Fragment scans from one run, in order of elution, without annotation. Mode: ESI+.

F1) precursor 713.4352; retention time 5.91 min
128.958   8
156.081   9
158.966   11
199.097   11
199.117   10
214.117   10
247.045   9
248.106   10
281.107   10
282.919   9
330.935   10
348.171   9
375.108   10
400.049   9
427.717   8
434.157   11
439.157   8
462.821   9
473.059   10
479.256   9
506.920   9
531.981   8
629.680   8
641.366   9
671.996   8
681.258   10
694.176   10
713.444   100

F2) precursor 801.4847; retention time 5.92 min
107.962   48
133.983   78
156.947   80
162.979   65
190.069   53
256.879   70
298.876   53
332.186   80
343.124   55
371.163   60
407.190   68
407.809   48
411.229   63
427.153   57
431.822   53
463.917   78
486.121   67
494.831   52
507.875   57
542.842   100
544.875   60
561.064   50
588.045   77
609.041   70
621.496   50
660.049   67
696.717   63
760.976   52

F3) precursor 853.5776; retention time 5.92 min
180.100   22
289.915   23
330.830   22
390.780   34
415.757   20
426.125   47
441.061   20
457.122   22
471.184   100
472.163   24
473.799   28
510.903   22
514.106   22
515.176   30
535.982   20
537.688   25
566.944   19
575.062   26
590.238   27
591.351   20
627.173   30
678.964   23
697.221   22
733.728   29
782.450   19
807.974   19
808.071   25
849.750   20

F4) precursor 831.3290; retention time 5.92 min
140.106   51
158.121   39
166.132   46
175.137   62
189.082   46
194.116   72
211.050   45
213.055   49
241.066   49
341.846   39
350.160   41
351.150   40
358.162   38
386.969   41
396.166   100
407.773   39
424.906   45
427.137   43
435.175   42
471.182   41
498.775   39
532.100   43
574.962   41
576.667   40
603.234   43
674.237   40
689.820   49
711.791   40

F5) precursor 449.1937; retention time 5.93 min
146.026   4
230.101   6
242.085   8
256.099   17
257.108   100
258.112   25
275.119   29
276.123   4
404.141   97
405.143   35
406.149   8

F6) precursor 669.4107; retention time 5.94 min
111.038   5
112.051   5
128.042   7
141.080   6
155.957   6
161.020   5
169.188   5
171.057   5
243.121   6
261.062   5
303.140   4
317.032   4
348.301   5
364.343   5
391.223   6
393.681   5
395.860   5
413.184   5
426.935   4
463.253   5
466.906   5
471.177   5
472.167   5
569.406   5
590.093   5
597.338   5
601.905   5
669.418   100

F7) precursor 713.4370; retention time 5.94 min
134.996   8
155.068   9
156.073   8
232.093   6
243.122   9
260.114   9
315.175   10
316.179   8
345.947   7
347.169   10
371.158   17
375.185   6
407.186   14
430.929   7
465.170   7
471.175   19
471.298   10
472.193   7
473.184   9
491.485   7
498.486   7
592.227   7
602.301   10
626.179   7
633.221   6
642.354   7
711.026   9
713.448   100

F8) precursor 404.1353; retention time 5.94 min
133.065   37
146.021   35
150.937   16
175.040   36
212.936   17
223.107   39
230.093   21
246.226   25
255.086   33
256.096   39
256.118   27
257.114   30
258.125   50
273.113   36
276.121   32
276.316   24
282.130   33
282.267   29
283.257   40
284.266   33
383.157   31
401.280   100
402.293   21
404.134   52

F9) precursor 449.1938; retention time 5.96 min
146.023   4
230.096   4
242.087   7
256.099   16
257.109   100
258.112   19
275.119   33
276.123   8
404.141   71
405.144   26
406.147   8

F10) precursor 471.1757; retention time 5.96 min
130.063   22
132.077   28
139.048   17
148.034   12
208.039   25
273.143   21
282.109   21
306.156   25
308.819   21
347.125   13
365.160   26
368.171   15
369.145   11
387.153   14
391.264   17
401.176   8
405.165   13
426.120   21
427.132   20
429.451   11
445.133   19
447.008   13
471.181   100

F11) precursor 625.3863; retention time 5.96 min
143.059   6
155.073   8
171.062   6
183.098   6
199.097   6
217.069   5
217.089   6
247.108   6
273.143   6
287.150   6
290.163   7
300.923   5
341.066   6
371.150   5
371.194   6
372.157   6
388.788   5
458.327   7
472.708   6
475.195   5
553.304   9
554.333   6
566.821   7
567.294   6
615.399   7
622.421   6
623.647   6
625.394   100

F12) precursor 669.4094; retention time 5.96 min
121.901   92
135.003   68
156.945   66
191.036   72
241.882   72
252.993   82
262.908   72
271.167   82
296.036   74
303.081   92
313.305   74
315.178   68
343.143   86
346.213   100
359.859   92
371.160   70
382.822   64
392.198   78
407.198   92
427.050   80
437.237   74
471.178   76
565.731   70
565.940   70
597.329   72
615.527   88
640.948   70
648.067   72

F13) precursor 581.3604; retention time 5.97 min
139.163   8
155.066   9
156.078   6
158.966   7
169.085   6
170.090   6
171.062   12
183.104   7
184.104   5
200.102   8
201.073   7
201.110   6
215.088   5
232.096   6
243.124   10
244.126   8
249.934   6
257.130   6
259.101   5
291.874   6
294.956   6
315.192   7
379.097   7
510.283   7
544.295   7
549.344   9
579.351   6
581.364   100

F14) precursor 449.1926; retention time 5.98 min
146.027   9
151.963   11
167.966   12
179.227   8
183.090   9
223.020   10
242.087   9
243.864   14
250.107   8
254.130   9
255.134   12
256.098   15
257.107   41
258.114   24
273.110   11
275.121   42
276.131   8
276.194   9
284.005   10
284.142   8
288.162   9
361.075   8
376.760   11
383.167   10
404.142   100
404.420   11
405.146   41
406.140   15

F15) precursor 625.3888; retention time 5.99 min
177.160   24
271.156   31
289.160   29
306.814   33
318.171   28
346.284   21
351.149   12
358.113   25
371.160   20
372.180   23
375.216   13
397.049   20
418.159   26
437.211   19
440.731   10
452.406   3
551.450   31
553.310   26
566.119   20
621.501   12
622.430   25
623.344   15
623.428   22
625.394   100

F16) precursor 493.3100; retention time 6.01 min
114.046   10
127.035   7
130.022   9
155.066   8
171.066   18
196.988   8
203.906   8
207.001   8
215.105   7
218.091   10
222.997   8
233.116   7
249.148   9
249.174   7
250.048   7
294.836   7
322.939   6
346.224   6
349.171   7
357.151   8
383.157   7
390.190   6
403.172   7
405.152   7
412.166   7
472.379   7
491.486   6
493.314   100

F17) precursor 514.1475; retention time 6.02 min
146.030   55
147.026   39
154.120   51
165.087   37
169.074   69
175.071   36
207.064   34
217.087   37
218.099   100
222.090   39
230.102   43
231.108   75
232.108   35
233.128   35
244.106   88
245.112   42
250.081   38
272.109   60
287.111   36
288.920   36
311.170   43
324.891   42
343.877   44
381.748   37
391.138   90
392.152   41
417.138   37
434.208   36

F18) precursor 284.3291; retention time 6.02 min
95.083   84
140.141   82
167.992   100
209.007   57
219.943   57
258.999   92
266.032   69

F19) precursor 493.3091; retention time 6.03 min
111.042   50
114.055   46
123.067   43
125.160   39
127.039   39
146.026   49
171.067   69
175.008   37
185.132   40
212.045   38
218.089   46
232.110   58
238.993   45
243.129   54
255.977   47
256.006   37
258.999   41
273.143   41
275.004   37
317.767   42
319.162   37
383.174   44
383.839   54
394.756   54
402.167   45
403.148   41
405.169   100
449.068   49

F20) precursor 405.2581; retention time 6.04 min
119.031   18
125.113   13
133.066   15
133.985   10
156.133   14
170.127   10
213.055   18
239.046   7
283.262   19
292.840   5
293.144   18
293.679   7
311.131   12
323.236   15
327.044   8
334.184   8
385.155   10
405.257   100

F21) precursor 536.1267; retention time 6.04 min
171.063   36
218.102   83
315.189   64
342.995   74
355.023   21
366.146   98
368.870   12
371.164   95
395.203   100
395.884   55
405.109   81
431.148   93
437.058   95
459.359   67
464.973   29
474.133   52
475.208   90
519.627   81
533.290   86
533.378   83

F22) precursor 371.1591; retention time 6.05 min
95.085   76
97.098   100
129.981   78
133.104   78
135.126   26
171.003   90
200.943   76
254.292   96
255.306   56
318.317   52
319.287   94
324.332   56

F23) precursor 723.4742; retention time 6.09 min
230.078   55
280.867   60
306.901   55
309.270   49
343.917   51
357.235   51
371.154   100
372.176   55
383.149   55
420.193   45
421.235   68
439.174   45
450.153   42
455.273   41
457.169   59
463.159   52
468.765   53
470.081   45
531.118   48
586.304   48
590.959   44
664.315   56
681.372   56
689.438   41
707.183   56
713.783   62
718.177   63
721.060   56

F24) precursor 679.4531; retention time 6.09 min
129.988   29
149.963   42
225.103   25
237.221   27
240.979   36
241.174   24
283.103   22
321.139   34
355.169   20
357.126   35
358.150   23
360.149   24
371.161   43
405.181   25
408.384   32
414.849   22
416.947   20
418.049   22
421.225   24
423.066   22
447.909   21
471.108   27
522.643   23
541.558   33
571.407   20
607.921   28
621.064   20
679.459   100

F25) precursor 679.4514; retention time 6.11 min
105.000   18
233.052   20
235.899   11
270.982   11
328.842   8
331.171   8
336.104   11
348.929   13
357.153   10
365.126   11
371.154   12
423.148   6
424.922   11
432.161   4
436.824   11
439.153   15
459.163   13
474.153   13
492.417   5
516.189   13
559.245   9
590.790   8
598.023   6
635.106   13
661.446   10
677.357   10
677.445   6
679.461   100

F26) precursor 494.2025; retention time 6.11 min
105.069   17
106.071   16
146.020   28
147.026   16
156.950   15
160.072   15
174.035   16
217.092   18
218.097   100
219.096   39
220.109   24
222.097   26
231.103   28
232.110   42
233.118   36
243.110   15
244.111   39
247.079   17
250.087   26
272.106   23
275.083   16
277.028   17
343.139   15
365.141   15
371.158   15
391.147   45
416.115   16
434.162   18

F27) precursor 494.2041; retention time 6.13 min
115.030   13
132.996   14
169.079   16
179.094   20
217.095   22
218.100   100
219.104   28
220.114   14
222.097   19
228.075   14
230.091   13
232.111   29
233.120   38
242.111   16
244.119   35
272.096   20
300.085   16
344.091   14
358.128   13
361.155   15
366.152   13
372.127   17
391.144   27
401.174   14
405.165   13
427.182   13
431.988   17
434.150   13

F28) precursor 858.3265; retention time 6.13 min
112.961   24
152.071   22
226.948   26
243.107   19
281.836   20
327.123   24
355.857   20
365.135   100
366.145   30
367.150   20
367.820   21
372.177   20
420.858   24
435.034   22
464.145   29
474.148   33
475.130   25
501.896   21
502.128   20
516.067   22
516.180   26
517.873   21
518.201   19
569.924   21
575.120   19
684.983   19
706.089   24
719.315   19

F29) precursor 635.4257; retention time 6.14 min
123.084   11
140.068   12
210.108   12
220.877   11
268.123   9
269.987   10
287.025   10
293.147   16
357.164   12
358.019   14
368.149   9
368.794   11
371.153   13
372.171   10
397.240   16
416.127   10
419.202   10
420.319   10
508.813   11
515.371   13
525.108   11
530.444   14
533.801   10
551.100   11
593.124   11
624.880   11
633.432   11
635.435   100

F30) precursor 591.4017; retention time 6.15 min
101.121   28
168.810   62
172.947   34
282.829   51
295.151   39
315.182   39
365.910   54
371.162   100
387.133   38
410.837   43
419.169   43
459.086   48
459.278   52
465.784   23
479.426   49
503.310   30
509.536   40
514.166   38
533.299   38
562.880   22
565.168   38
579.562   40
585.760   17
586.058   26
588.426   37
589.273   31
589.330   36
589.566   39

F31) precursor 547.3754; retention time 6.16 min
115.954   15
151.113   19
177.126   19
187.171   9
216.934   18
259.226   9
269.134   18
276.889   18
299.716   12
307.055   13
317.976   15
322.932   13
345.307   15
357.247   16
371.179   16
404.680   4
404.948   10
405.730   7
413.937   11
419.141   13
424.422   18
434.295   19
443.103   19
471.169   9
472.808   12
486.771   22
503.025   10
547.383   100

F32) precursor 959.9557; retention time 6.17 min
107.965   29
150.834   30
229.041   37
288.936   30
304.146   28
329.243   28
357.232   26
371.166   100
372.165   27
394.325   30
439.161   29
456.152   24
474.280   26
488.137   33
507.153   24
534.881   32
554.722   26
559.320   27
575.128   27
579.854   26
612.099   25
625.327   28
705.324   24
720.344   32
735.578   27
751.135   33
771.106   29
919.384   25

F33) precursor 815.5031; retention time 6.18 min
162.925   21
187.823   33
259.120   31
309.196   20
341.073   26
365.122   22
371.167   27
394.131   20
397.303   10
399.039   17
424.885   33
426.770   42
438.932   34
472.846   21
497.083   35
528.612   22
562.918   20
583.810   20
626.109   22
711.976   19
726.988   31
729.394   22
730.389   16
749.391   17
769.349   28
794.555   32
805.459   35
815.509   100

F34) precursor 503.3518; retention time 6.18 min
97.057   16
162.991   8
178.974   13
180.014   7
192.980   12
203.008   9
205.038   7
218.072   15
233.077   14
236.006   13
236.988   10
260.927   14
263.883   8
269.131   15
277.846   17
314.009   9
353.064   9
371.165   7
379.155   7
380.757   13
386.174   12
424.184   7
434.195   10
442.157   7
443.187   11
490.105   9
500.501   7
503.355   100

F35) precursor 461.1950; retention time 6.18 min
101.951   21
123.061   38
129.995   22
158.976   32
183.114   14
184.142   21
239.101   17
248.963   25
254.991   10
263.157   17
291.034   20
305.004   13
315.266   16
323.232   15
328.020   18
335.101   18
337.115   23
354.169   20
382.102   15
401.160   16
417.138   17
419.189   16
437.199   14
437.324   4
458.344   23
459.328   100

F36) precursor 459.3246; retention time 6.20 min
112.963   64
123.055   56
123.075   40
173.183   44
190.962   62
206.903   49
230.175   43
288.047   26
294.091   45
314.310   44
347.908   51
371.175   51
373.164   100
392.978   56
395.136   52
402.110   17
403.236   39
409.153   45
412.942   43

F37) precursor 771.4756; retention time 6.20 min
97.100   15
174.158   23
196.075   16
229.074   16
329.149   15
340.229   15
344.139   16
345.417   15
357.153   16
358.082   16
366.142   15
371.152   25
390.898   13
413.884   18
414.265   15
421.201   17
434.129   16
566.882   13
568.129   16
580.324   13
609.340   12
652.172   13
691.232   21
692.017   13
699.940   16
727.885   14
727.933   13
771.482   100

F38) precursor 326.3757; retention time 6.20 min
103.053   88
117.069   27
151.821   73
186.225   77
187.956   54
193.999   50
217.101   50
227.892   100
228.090   58
282.290   75

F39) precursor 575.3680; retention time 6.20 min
131.059   23
149.024   16
155.083   13
167.839   13
197.111   16
248.097   14
286.095   16
304.893   12
321.153   17
331.167   11
351.932   13
363.811   3
370.175   10
371.164   12
372.165   16
373.179   13
386.104   21
409.700   9
439.161   9
494.234   13
531.375   16
575.375   100

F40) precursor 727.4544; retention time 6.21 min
129.988   10
133.085   14
170.924   9
229.107   8
257.138   13
264.884   10
271.172   14
281.922   8
289.150   10
300.954   12
357.153   8
371.169   18
376.211   9
395.322   9
406.207   9
427.219   11
472.972   12
479.247   9
507.072   11
507.288   8
508.144   9
531.072   8
559.048   10
586.068   10
595.385   11
641.353   17
725.410   10
727.460   100

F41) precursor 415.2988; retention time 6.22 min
140.960   14
158.064   15
159.896   11
254.994   12
257.920   20
271.153   11
312.294   16
321.310   12
340.291   15
371.159   10
371.670   10
372.169   12
394.199   10
415.300   100

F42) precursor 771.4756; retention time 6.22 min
199.100   15
226.955   16
248.207   19
264.926   27
288.149   20
344.142   17
371.163   16
372.156   19
383.773   25
405.385   20
439.019   20
468.283   20
481.271   15
493.756   20
502.123   16
516.781   20
535.047   16
544.893   19
575.076   19
576.523   17
601.036   17
673.312   15
723.039   20
747.355   15
764.587   19
768.406   15
768.775   19
771.483   100

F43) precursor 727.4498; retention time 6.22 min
129.988   45
142.065   41
186.097   54
207.004   68
218.075   34
227.961   50
231.088   39
262.092   55
271.153   42
287.141   70
297.065   55
302.794   36
303.126   51
371.172   100
399.022   41
400.188   41
417.813   43
437.195   38
452.830   34
533.814   41
545.084   43
547.927   36
641.320   42
642.657   51
654.349   42
656.194   57
660.811   38
719.046   51

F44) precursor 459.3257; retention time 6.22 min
107.970   61
121.098   53
157.022   51
158.963   60
192.074   39
231.175   73
236.137   54
266.148   43
276.998   24
281.111   44
301.096   49
301.144   50
337.229   54
360.860   49
371.167   100
380.159   80
383.239   21
411.790   63
420.793   66
459.326   93

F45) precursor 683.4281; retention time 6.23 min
128.958   10
132.982   9
135.005   9
155.075   14
199.088   11
214.120   9
215.099   7
226.039   9
230.099   11
243.119   8
243.175   12
287.149   10
370.880   8
371.162   8
373.171   9
398.828   11
419.226   8
435.237   9
456.105   8
517.143   9
529.157   9
554.230   8
556.612   9
597.319   16
598.335   9
608.378   8
676.358   11
683.434   100

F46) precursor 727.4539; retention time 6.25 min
162.935   13
171.070   16
172.066   16
179.073   16
199.094   16
227.108   17
228.911   13
272.153   16
301.137   18
310.878   14
371.171   20
372.165   12
379.876   13
385.014   11
399.161   15
432.815   12
440.171   12
446.402   17
502.226   12
531.178   11
538.233   12
616.426   21
641.373   14
641.406   18
655.327   10
725.529   11
725.851   11
727.462   100

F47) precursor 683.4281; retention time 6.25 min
115.077   6
141.042   5
170.095   5
183.112   6
185.080   5
199.086   5
215.094   5
215.120   5
226.943   6
228.141   5
235.068   5
270.174   5
287.157   5
362.271   5
405.163   11
418.241   5
419.238   5
442.873   5
490.427   6
497.140   5
520.770   5
597.322   9
598.304   5
598.335   7
605.445   6
617.088   6
681.455   5
683.434   100

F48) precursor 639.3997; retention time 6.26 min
96.052   7
130.998   7
149.026   7
155.072   11
171.065   5
172.061   7
183.104   6
199.095   6
200.095   5
227.126   5
230.105   8
244.116   5
279.169   5
287.157   10
301.144   15
320.137   6
347.170   5
361.193   8
365.171   6
371.166   6
375.196   6
407.126   6
523.326   6
531.164   6
540.683   5
554.317   13
570.275   7
639.408   100

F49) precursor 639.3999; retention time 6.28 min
105.862   31
139.081   30
155.066   31
155.860   35
170.093   30
183.101   30
185.078   33
185.116   31
199.098   100
215.088   37
218.084   33
255.141   29
279.938   30
287.133   30
287.153   29
301.146   55
302.136   31
303.137   36
331.174   28
399.273   30
513.289   33
553.305   49
554.302   42
565.348   36
614.782   29
636.366   33
636.516   29
637.481   31

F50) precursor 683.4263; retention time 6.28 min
132.953   9
155.969   10
171.076   11
200.101   10
215.076   10
220.951   13
259.114   8
260.115   8
262.105   10
287.146   11
301.144   10
303.142   9
331.164   11
338.187   9
371.190   9
402.122   10
405.169   9
429.122   9
455.150   9
476.159   9
528.237   8
557.294   8
597.947   8
614.545   8
641.034   9
653.683   10
681.492   9
683.434   100

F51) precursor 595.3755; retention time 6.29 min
127.033   7
127.927   7
141.052   6
158.061   7
172.074   8
199.098   7
205.914   6
214.113   7
215.100   9
244.122   6
259.117   6
262.105   7
287.153   7
357.145   7
362.404   6
371.198   6
373.151   7
395.872   7
402.816   6
431.967   7
507.252   7
509.271   13
510.281   14
532.339   7
568.300   8
592.281   8
593.158   7
595.383   100

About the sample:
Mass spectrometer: maXis
Preparation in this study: Compounds diluted from 10 mM DMSO stock to 10 µM in methanol; Kinetex C18 column, 7 min water-acetonitrile gradient with 0.1% formic acid; maXis qTOF, positive ESI, data-dependent MS/MS.
Material: natural product library compound MLS000863593
Run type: standard
Method: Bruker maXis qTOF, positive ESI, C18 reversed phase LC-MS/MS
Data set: NIH Natural Products Library
MassIVE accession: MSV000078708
